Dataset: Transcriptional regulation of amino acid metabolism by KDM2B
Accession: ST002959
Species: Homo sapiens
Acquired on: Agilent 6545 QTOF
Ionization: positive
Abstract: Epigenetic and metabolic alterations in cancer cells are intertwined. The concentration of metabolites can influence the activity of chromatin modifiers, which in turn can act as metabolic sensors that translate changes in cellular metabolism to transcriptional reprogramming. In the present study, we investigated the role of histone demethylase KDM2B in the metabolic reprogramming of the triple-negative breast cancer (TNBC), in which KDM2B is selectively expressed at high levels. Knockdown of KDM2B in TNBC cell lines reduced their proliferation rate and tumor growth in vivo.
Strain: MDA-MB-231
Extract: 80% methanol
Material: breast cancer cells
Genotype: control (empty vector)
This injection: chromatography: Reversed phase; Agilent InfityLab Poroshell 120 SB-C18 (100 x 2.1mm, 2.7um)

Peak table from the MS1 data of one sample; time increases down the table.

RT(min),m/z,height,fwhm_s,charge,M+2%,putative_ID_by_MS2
1.41,128.0704,4.7e6,3,-,-,C6H10NO2+
1.41,175.1072,4.5e6,3,-,-,
1.41,277.1024,4.1e6,5,-,-,C10H17N2O7+
1.41,346.0402,3.2e6,3,-,-,
1.41,170.0960,2.0e6,4,-,-,
1.41,276.1185,1.7e6,3,-,-,C10H18N3O6+
1.41,855.0652,1.7e6,3,1,-,
1.41,560.0786,1.6e6,4,1,-,
1.42,118.0863,2.1e7,3,1,-,
1.42,131.1175,7.3e6,3,-,-,C6H14N2O [M+H]+
1.42,278.1225,4.4e6,3,1,-,
1.42,101.0599,3.7e6,3,-,-,
1.42,198.0883,3.3e6,3,-,-,C8H17KNO2+
1.42,185.1278,3.0e6,3,2,-,
1.42,100.0758,2.7e6,3,-,-,
1.42,104.0707,2.1e6,3,-,-,
1.42,173.0918,1.8e6,3,-,-,
1.43,444.0306,5.5e6,5,1,2,
1.43,529.9834,4.6e6,8,1,3,
1.43,508.0019,4.5e6,9,1,-,
1.43,229.1174,2.2e6,4,1,-,
1.43,347.1554,2.2e6,4,-,-,
1.43,369.2488,2.1e6,5,1,-,
1.44,157.0104,4.2e7,4,1,-,
1.44,466.0131,3.9e6,5,-,-,
1.45,178.9924,1.2e7,4,-,-,
1.45,325.0421,6.1e6,4,1,-,
1.45,347.0239,5.8e6,4,1,-,
1.45,160.1327,5.1e6,3,-,-,C8H18NO2+
1.45,245.1123,2.2e6,3,1,-,
1.45,369.0066,1.8e6,4,1,-,
1.45,487.1152,1.8e6,6,1,8,
1.47,167.0924,4.2e6,3,1,-,
1.47,242.6414,4.0e6,6,2,-,
1.47,200.9739,2.1e6,4,-,-,
1.48,141.0655,3.5e6,3,-,-,
1.48,244.0922,1.6e6,3,-,-,
1.49,170.0419,9.8e6,4,1,-,
1.49,106.0499,1.9e6,4,-,-,
1.50,192.0319,2.5e6,8,-,-,C6H10NO4S+
1.52,254.5885,4.2e6,4,2,-,
1.52,508.1705,2.5e6,5,1,-,
1.54,162.0756,7.3e6,4,-,-,
1.54,392.0326,4.4e6,5,1,-,
1.54,361.1818,3.3e6,3,1,2,C13H25N6O6+
1.55,348.0703,1.0e8,4,1,2,
1.55,370.0514,2.2e7,5,1,2,
1.55,695.1314,3.8e6,3,1,6,C20H29N10O14P2+
1.55,717.1155,2.0e6,4,1,7,C20H28N10NaO14P2+
1.56,204.1229,6.9e7,5,1,-,
1.56,146.0808,2.5e6,17,-,-,C6H12NO3+
1.57,118.0862,4.2e8,5,1,-,
1.57,140.0678,1.3e7,4,1,-,
1.57,136.0614,8.6e6,5,-,-,C5H6N5+
1.59,338.1005,5.3e6,8,1,5,
1.59,211.0685,3.1e6,3,-,-,
1.60,189.0863,4.2e6,4,-,-,C7H13N2O4+
1.62,364.0636,6.6e6,4,1,2,
1.62,686.0966,4.8e6,3,1,-,
1.63,664.1168,4.4e7,3,1,6,
1.63,332.5612,1.4e7,3,2,-,
1.63,170.0958,2.5e6,17,-,-,
1.63,134.1173,2.3e6,3,-,-,
1.63,168.0651,2.0e6,3,-,-,
1.64,330.0717,2.5e7,10,1,4,
1.65,971.1985,6.1e6,4,1,14,
1.66,308.0902,1.3e9,5,1,4,
1.66,615.1740,8.9e7,5,1,9,
1.66,922.2548,6.1e6,5,1,25,
1.67,179.0478,5.3e6,5,-,-,
1.67,340.0792,4.6e6,6,1,-,
1.67,276.1177,3.8e6,5,1,-,C10H18N3O6+
1.67,306.1291,3.3e6,5,-,-,
1.67,233.0582,2.8e6,5,1,6,C8H13N2O4S+
1.67,324.0848,2.0e6,5,-,-,
1.69,290.0801,8.3e6,7,1,5,
1.71,280.1385,1.5e7,6,1,-,C11H22NO7+
1.71,637.1563,5.4e6,8,1,9,
1.71,176.0549,5.0e6,6,1,-,
1.71,262.1274,2.1e6,5,1,-,C11H20NO6+
1.71,254.5882,1.9e6,5,2,-,
1.71,508.1708,1.6e6,5,1,-,
1.73,102.1279,1.3e7,6,1,-,C6H16N+
1.73,81.0174,1.8e6,6,1,-,
1.74,150.0581,1.4e8,4,1,5,
1.74,133.0315,2.1e7,4,-,-,C5H9O2S+
1.74,104.0529,5.7e6,4,-,-,
1.75,166.0529,1.6e7,8,1,5,Methionine sulfoxide; C5H11NO3S [M+H]+
1.75,219.0966,5.1e6,5,1,-,C8H15N2O5+
1.75,172.0397,2.5e6,4,-,-,
1.76,98.9843,1.7e6,15,-,-,
1.80,148.0423,1.9e7,8,1,-,C5H10NO2S+
1.80,233.1127,3.2e6,5,-,-,
1.81,210.0605,2.0e7,6,1,2,
1.81,215.0157,9.0e6,6,1,1,
1.81,171.1487,3.8e6,38,-,-,
1.81,193.0338,1.9e6,6,-,-,Citric acid; C6H8O7 [M+H]+
1.81,129.0181,1.7e6,6,-,-,
1.82,255.0804,4.6e6,5,2,-,
1.82,509.1548,3.9e6,4,1,4,
1.82,344.0904,1.7e6,5,1,-,
1.83,508.0021,2.0e6,19,1,4,
1.85,249.0897,3.4e6,4,-,-,
1.85,234.0965,1.7e6,5,-,-,
1.87,470.1435,2.9e7,6,1,3,
1.88,492.1246,2.3e6,6,1,5,
1.89,170.0808,7.5e7,4,1,-,C8H12NO3+
1.89,123.0553,5.6e7,5,1,-,
1.89,152.0704,3.4e6,3,1,-,
1.93,174.1595,7.3e6,6,-,-,
1.94,274.0911,3.6e6,8,1,2,C11H16NO7+
1.96,203.1019,2.9e6,5,-,-,C8H15N2O4+
1.97,130.0497,2.9e8,6,1,1,
1.97,259.0919,4.3e7,5,1,1,C10H15N2O6+
1.97,152.0314,2.4e7,6,1,1,
1.97,84.0450,1.3e7,6,1,-,
1.97,281.0736,1.2e7,5,1,1,
1.97,147.0760,1.9e6,7,-,-,C5H11N2O3+
2.01,424.1018,1.8e7,10,1,4,
2.02,162.0756,3.0e6,6,-,-,C6H12NO4+
2.06,380.1108,5.9e6,6,1,4,
2.09,190.0703,8.7e7,5,1,1,C7H12NO5+
2.09,212.0523,1.7e7,6,1,-,C7H11NNaO5+
2.09,401.1160,1.3e7,5,1,3,
2.09,235.1282,8.0e6,8,1,-,
2.09,172.0599,7.7e6,5,1,-,C7H10NO4+
2.09,148.0599,4.1e6,6,-,-,C5H10NO4+
2.09,379.1341,3.1e6,5,-,-,
2.09,228.0261,2.1e6,6,1,7,
2.10,307.0822,8.9e7,6,2,-,
2.10,613.1600,3.2e7,5,1,10,
2.10,308.0812,6.8e6,6,2,-,
2.10,118.1226,2.2e6,3,-,-,
2.11,113.0345,2.8e6,5,-,-,
2.11,364.1162,2.4e6,6,1,4,
2.11,245.0759,2.2e6,5,1,-,
2.12,408.1971,2.0e6,4,1,-,
2.13,219.1335,1.5e7,4,1,-,C9H19N2O4+
2.17,322.0765,4.2e7,6,1,2,C11H16NO10+
2.17,344.0576,4.8e6,6,1,2,
2.17,303.1844,2.6e6,6,1,-,
2.17,267.1441,1.8e6,6,-,-,
2.24,503.1504,5.2e6,4,1,-,
2.24,260.1959,2.7e6,4,1,-,C12H26N3O3+
2.25,320.0904,2.3e6,6,1,-,
2.26,182.0806,3.4e8,5,1,-,
2.26,165.0546,3.4e7,5,1,-,
2.26,136.0756,3.0e7,5,1,-,C8H10NO+
2.26,363.1545,1.6e7,4,1,3,C18H23N2O6+
2.26,123.0440,1.0e7,5,1,-,
2.26,204.0627,8.1e6,5,1,-,
2.26,119.0491,4.8e6,5,-,-,
2.26,147.0437,4.5e6,5,-,-,
2.26,305.0974,4.1e6,6,1,-,
2.26,91.0546,3.0e6,5,1,-,
2.26,486.1713,2.8e6,4,1,5,
2.26,95.0494,2.7e6,5,1,-,
2.27,344.1330,2.7e6,7,1,-,
2.30,401.1234,3.2e6,4,1,4,
2.30,201.0652,2.0e6,4,2,-,
2.30,296.0721,1.9e6,4,1,10,
2.31,385.1276,2.4e7,4,1,3,S-adenosylhomocysteine; C14H20N6O5S [M+H]+
2.31,193.0677,1.2e7,5,2,-,
2.34,322.1064,2.1e7,4,1,4,
2.35,388.1087,3.0e6,6,2,-,
2.37,132.0653,6.1e6,5,-,-,
2.37,338.1009,5.3e6,7,1,4,C11H20N3O7S+
2.37,90.0553,1.9e6,6,-,-,
2.52,132.1018,6.8e8,5,1,-,
2.52,86.0969,1.2e8,5,1,-,
2.53,263.1954,6.3e6,5,1,-,C12H27N2O4+
2.53,154.0833,5.7e6,5,1,-,
2.57,220.0812,2.0e6,6,1,-,C8H14NO6+
2.59,218.1383,1.9e7,5,1,-,
2.64,198.0870,5.7e6,4,-,-,
2.69,268.1034,7.5e6,5,1,-,
2.71,132.1017,6.8e8,6,1,-,
2.71,86.0969,7.3e7,6,1,-,
2.71,263.1954,6.2e6,5,1,-,C12H27N2O4+
2.71,154.0833,4.6e6,5,1,-,
2.76,380.1114,5.4e7,5,1,4,
2.76,402.0931,1.8e6,6,1,4,
2.89,322.1053,2.5e6,5,1,4,
2.91,86.0605,1.8e6,5,-,-,
2.93,284.0982,6.3e6,4,1,1,C10H14N5O5+
2.94,269.0875,2.8e7,5,1,1,C10H12N4O5 [M+H]+
2.94,537.1669,2.2e6,4,1,4,
2.94,291.0689,1.7e6,6,1,-,
2.95,137.0456,2.8e7,5,1,-,
2.95,314.1453,3.1e6,6,1,-,
2.95,666.1299,1.6e6,5,1,6,
3.01,294.1543,6.1e6,17,1,-,
3.12,362.1015,6.8e6,4,1,4,
3.13,194.0480,7.1e6,5,1,-,C6H12NO4S+
3.13,261.1438,1.7e6,5,-,-,
3.39,350.1008,2.7e6,4,1,3,
3.53,162.0580,2.2e6,4,-,-,C6H12NO2S+
3.53,204.1228,1.7e6,6,1,-,
3.63,144.0474,2.5e6,5,-,-,
3.76,194.0480,1.9e6,5,1,-,C6H12NO4S+
3.95,149.0596,4.2e6,5,1,-,
3.95,107.0492,3.3e6,5,1,-,
3.95,95.0493,2.1e6,5,-,-,
3.96,166.0858,8.5e8,5,1,-,
3.96,120.0808,2.0e8,5,1,-,C8H10N+
3.96,331.1641,2.0e7,4,1,2,C18H23N2O4+
3.96,103.0545,1.9e7,5,1,-,
3.96,131.0490,4.4e6,5,-,-,
3.96,188.0678,4.3e6,5,1,-,
4.00,491.1432,2.9e6,4,1,7,
4.00,250.0924,2.6e6,4,1,-,
4.10,434.1229,4.0e6,5,1,4,C16H24N3O9S+
4.19,328.1380,4.2e6,9,1,2,
4.26,232.1539,8.9e7,4,1,1,C11H22NO4+
4.27,163.9762,5.6e6,370,-,-,
4.27,246.1438,1.8e6,4,-,-,
4.45,237.1228,2.9e6,4,-,-,C12H17N2O3+
4.47,203.1386,3.4e6,4,1,-,
4.52,220.1176,2.7e8,4,1,1,
4.52,265.1748,7.3e6,4,1,-,C11H25N2O5+
4.52,242.0994,3.4e6,5,1,-,
4.52,202.1070,3.2e6,4,-,-,
4.52,246.1136,2.6e6,6,-,-,
4.52,319.0341,2.4e6,4,-,-,
4.52,461.2089,1.7e6,3,1,6,C18H34N2NaO10+
4.53,291.1715,3.4e6,6,1,-,
4.53,100.0759,1.7e6,106,-,-,
4.60,233.0584,1.7e6,6,-,-,
4.62,247.1281,2.4e6,4,1,-,C10H19N2O5+
4.64,261.1438,3.7e6,5,1,1,
4.64,195.1222,2.8e6,4,1,-,
4.68,247.1014,2.0e6,4,2,-,
4.68,493.1954,1.8e6,6,1,3,
5.00,238.1067,3.2e6,5,1,-,C12H16NO4+
5.00,152.1278,2.3e6,4,-,-,
5.18,159.0915,2.2e6,3,-,-,
5.19,205.0966,1.8e8,4,1,1,
5.19,188.0701,6.0e7,4,1,1,
5.19,409.1869,1.1e7,3,1,4,C22H25N4O4+
5.20,146.1172,5.2e6,3,-,-,C7H16NO2+
5.38,208.0631,2.6e6,5,1,-,
5.39,192.0686,5.2e6,4,1,-,C7H14NO3S+
5.39,237.1263,2.0e6,4,1,-,
5.39,144.0653,2.0e6,5,-,-,C6H10NO3+
5.44,298.0962,3.1e7,4,1,4,5'-methylthioadenosine; C11H15N5O3S [M+H]+
5.48,135.1014,2.9e6,4,-,-,
5.49,295.1284,2.9e6,4,-,-,
5.57,256.1745,2.1e6,4,1,-,
5.57,239.1485,2.1e6,4,1,-,
5.62,377.1845,2.2e6,4,1,4,
5.64,246.1693,4.0e6,4,1,-,
5.67,261.1438,1.8e6,4,-,-,gamma-Glutamylleucine; C11H20N2O5 [M+H]+
5.70,231.1698,2.6e6,4,1,-,C11H23N2O3+
5.86,180.1015,3.6e6,4,1,-,
5.90,115.0754,5.1e7,5,1,-,C6H11O2+
5.90,132.1018,5.3e6,6,-,-,
5.90,97.0651,4.3e6,5,1,-,
5.94,261.1438,2.1e6,5,-,-,gamma-Glutamylleucine; C11H20N2O5 [M+H]+
6.00,114.0915,7.7e6,5,-,-,C6H12NO+
6.04,180.0650,2.0e6,5,-,-,C9H10NO3+
6.07,335.1050,2.6e6,4,1,4,
6.16,196.0027,5.2e6,402,-,-,
6.28,653.3056,1.9e6,4,2,-,
6.29,442.1465,2.9e6,4,1,3,folic acid; C19H19N7O6 [M+H]+
6.30,300.2012,3.2e6,6,1,-,C12H26O7 [M+NH4]+
6.36,454.2476,5.3e6,4,2,-,
6.41,234.1333,8.9e7,4,1,1,C10H20NO5+
6.41,305.1873,5.3e6,6,1,2,
6.41,279.1905,4.3e6,4,1,-,
6.41,260.1294,3.8e6,4,1,-,
6.51,265.1538,2.2e6,4,1,2,
6.68,194.0807,6.1e6,5,1,-,C10H12NO3+
6.68,239.1382,3.1e6,5,1,-,C12H19N2O3+
6.70,442.5922,1.6e6,4,3,-,
6.78,318.1901,1.7e6,28,-,-,
6.89,344.2269,6.7e6,7,1,2,C14H30O8 [M+NH4]+
6.91,329.1492,2.3e6,4,1,2,
6.97,219.1119,1.6e6,4,-,-,
6.98,149.1169,2.8e6,6,1,-,
7.01,113.0963,3.7e6,8,-,-,
7.24,245.1855,6.1e6,4,1,1,
7.32,88.0761,5.9e6,551,1,-,
7.32,175.0896,2.5e6,156,-,-,
7.32,133.0791,1.6e6,214,-,-,
7.38,159.1124,1.8e6,451,-,-,C7H15N2O2+
7.43,388.2540,1.2e7,5,1,3,C16H34O9 [M+NH4]+
7.57,950.2900,4.6e6,4,1,-,
7.57,950.4913,4.2e6,4,1,-,
7.57,950.0886,3.5e6,5,1,-,
7.57,792.0752,3.2e6,5,1,-,
7.57,950.6912,2.9e6,4,1,-,
7.57,791.9089,2.2e6,5,3,-,
7.57,792.4084,2.0e6,4,-,-,
7.57,679.0654,2.0e6,5,-,-,
7.57,679.2080,1.8e6,5,-,-,
7.57,950.8888,1.7e6,5,-,-,
7.66,953.0897,3.6e6,5,1,-,
7.66,953.2914,3.5e6,5,1,-,
7.66,794.4119,2.8e6,5,3,-,
7.66,952.8935,2.6e6,5,1,-,
7.66,794.2420,2.3e6,5,3,-,
7.66,681.2107,1.8e6,5,-,-,
7.66,681.0674,1.6e6,6,-,-,
7.67,953.4937,2.4e6,5,-,-,
7.74,904.8715,4.7e6,6,1,-,
7.74,905.0726,4.1e6,6,1,-,
7.74,904.6715,4.1e6,6,1,-,
7.74,566.1748,3.7e6,5,-,-,
7.74,905.2728,2.9e6,6,-,-,
7.74,905.4740,1.9e6,6,-,-,
7.74,1130.5879,1.9e6,6,2,-,
7.75,948.0871,7.1e6,6,1,-,
7.75,790.2407,6.3e6,6,-,-,
7.75,677.4941,5.9e6,6,-,-,
7.75,592.9329,5.4e6,6,-,-,
7.75,646.6249,5.2e6,5,-,-,
7.75,565.9232,5.1e6,5,-,-,
7.75,646.7691,4.9e6,5,-,-,
7.75,566.0483,4.7e6,6,-,-,
7.75,790.0748,4.6e6,6,3,-,
7.75,677.3503,4.6e6,6,1,-,
7.75,593.0583,4.5e6,6,-,-,
7.75,754.2301,4.4e6,6,1,-,
7.75,565.7980,4.2e6,5,2,-,
7.75,592.8072,4.1e6,6,2,-,
7.75,646.4822,4.1e6,6,1,-,
7.75,790.5760,4.0e6,6,-,-,
7.75,593.1829,3.8e6,6,-,-,
7.75,754.0631,3.5e6,6,3,-,
7.75,646.9130,3.3e6,5,-,-,
7.75,754.5637,2.5e6,6,-,-,
7.75,1130.8376,2.3e6,6,1,-,
7.75,646.3403,1.9e6,5,1,-,
7.75,677.2064,1.9e6,6,1,-,
7.75,565.6736,1.8e6,5,1,9,
7.75,592.6825,1.8e6,6,1,-,
7.75,647.0539,1.8e6,5,-,-,
7.75,904.4704,1.6e6,6,-,-,
7.76,677.6369,5.4e6,6,-,-,
7.76,677.7791,3.9e6,6,-,-,
7.76,947.6855,2.2e6,6,-,-,
7.76,677.9220,1.8e6,6,-,-,
7.78,948.2867,6.6e6,6,1,-,
7.78,947.8873,5.1e6,6,1,-,
7.78,948.4875,4.8e6,6,-,-,
7.78,948.6877,2.9e6,6,-,-,
7.78,1184.8597,2.4e6,6,1,-,
7.78,789.9074,2.2e6,6,1,-,
7.78,1184.6096,2.2e6,6,2,-,
7.82,335.1052,5.1e7,5,1,4,Penicillin G; C16H18N2O4S [M+H]+
7.89,432.2806,1.1e7,5,1,4,
7.99,279.1697,7.1e6,4,1,2,C15H23N2O3+
8.00,204.1361,3.2e6,4,2,-,
8.00,407.2642,2.4e6,4,1,3,
8.11,394.1782,1.9e6,4,1,4,
8.19,111.1169,1.5e7,5,1,-,C8H15+
8.20,129.1274,2.2e6,5,-,-,
8.20,192.1956,1.7e6,5,1,-,
8.30,476.3066,7.4e6,4,1,4,
8.43,393.1728,9.6e7,4,1,2,
8.46,204.1227,2.6e6,5,1,-,
8.64,185.1643,3.4e6,11,1,-,
8.66,520.3334,5.1e6,4,1,5,undecaethylene glycol; C22H46O12 [M+NH4]+
8.73,238.1067,1.8e6,5,1,-,
8.95,185.1643,3.3e6,9,1,-,
8.98,564.3592,3.0e6,5,1,6,C24H54NO13+
9.01,163.1326,1.8e7,5,1,-,
9.01,180.1591,7.0e6,5,1,-,
9.01,208.1905,4.6e6,5,1,1,
9.01,117.0910,3.8e6,5,-,-,
9.16,167.1038,2.8e6,5,1,-,
9.17,109.1013,1.5e8,5,1,-,
9.17,127.1116,3.1e7,5,1,-,C8H15O+
9.17,145.1222,2.7e7,5,1,-,
9.17,162.1486,3.0e6,6,-,-,C8H20NO2+
9.17,234.1865,2.7e6,6,1,-,
9.25,444.2814,2.8e6,4,1,3,C20H38N5O6+
9.33,642.1888,1.7e6,11,1,10,
9.37,199.1802,4.0e6,6,1,-,C11H23N2O+
9.49,702.6970,2.0e6,4,3,-,
9.50,309.1260,2.1e7,6,1,4,
9.56,163.1326,5.7e6,5,1,-,
9.56,218.2111,2.4e6,5,1,-,C12H28NO2+
9.56,208.1905,2.0e6,5,1,-,
9.62,353.1165,2.7e7,5,1,4,
9.70,199.1802,2.1e7,6,1,-,C11H23N2O+
9.79,191.1271,2.3e6,4,1,-,C9H19O4+
9.84,292.2013,2.2e6,4,1,-,
9.84,337.2592,2.2e6,4,1,2,
9.88,335.1050,3.3e6,4,1,4,C16H19N2O4S+
9.89,572.3140,4.0e6,4,1,5,C22H46N5O12+
9.94,206.1381,2.1e6,6,1,-,C9H20NO4+
9.97,355.0629,2.6e7,5,1,4,
10.05,199.1802,9.4e6,7,1,-,C11H23N2O+
10.16,456.1264,3.0e7,4,1,8,
10.33,169.1334,6.6e6,10,-,-,
10.44,783.4058,1.6e6,4,3,-,
10.76,216.1590,1.7e6,5,1,-,
10.81,367.1317,2.9e6,5,1,5,
10.95,456.1265,3.8e7,4,1,8,
